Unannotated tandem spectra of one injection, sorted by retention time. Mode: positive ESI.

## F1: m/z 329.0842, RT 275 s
103.054(104) 107.052(60) 131.050(999) 132.052(105) 135.044(266) 163.038(185)

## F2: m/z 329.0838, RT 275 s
79.055(41) 103.055(144) 107.049(70) 131.049(999) 132.053(107) 135.044(353) 136.054(43) 163.041(161)

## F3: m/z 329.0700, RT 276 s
79.054(69) 103.055(119) 131.049(999) 132.056(68) 135.043(277) 163.039(123)

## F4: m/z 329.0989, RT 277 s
103.055(116) 107.051(119) 131.049(999) 132.055(48) 134.057(43) 135.045(221) 162.061(45) 163.037(125)

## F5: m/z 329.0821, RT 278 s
103.055(132) 107.049(141) 131.050(999) 132.052(90) 135.044(257) 163.038(175)

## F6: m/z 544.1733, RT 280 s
131.050(999) 132.052(190) 135.043(173) 147.046(92) 163.039(464) 181.052(347) 195.119(59) 283.133(48) 311.092(399) 312.087(64) 329.102(918) 330.107(293) 331.124(51)

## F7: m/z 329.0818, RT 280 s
103.057(103) 107.050(81) 131.050(999) 132.056(67) 135.043(325) 136.045(47) 163.038(179)

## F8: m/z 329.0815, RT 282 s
103.052(115) 107.049(152) 131.049(999) 132.053(87) 135.043(362) 163.036(232) 181.047(67)

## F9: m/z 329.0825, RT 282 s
103.053(179) 107.049(94) 131.050(999) 132.055(124) 135.044(310) 163.040(166)

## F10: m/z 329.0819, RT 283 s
103.054(141) 107.050(83) 131.049(999) 132.052(132) 135.042(360) 163.039(146)

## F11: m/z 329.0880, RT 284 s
103.053(153) 107.050(141) 131.049(999) 132.054(91) 135.045(481) 163.039(257) 181.051(45)

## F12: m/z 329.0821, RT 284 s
77.041(48) 103.054(146) 107.050(129) 131.050(999) 132.053(124) 135.045(398) 163.037(174)

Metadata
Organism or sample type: Eremophila micrantha
MS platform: micrOTOF-Q II
Phylogenetic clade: h
Setting: eremean
Material: leaf extract
Study: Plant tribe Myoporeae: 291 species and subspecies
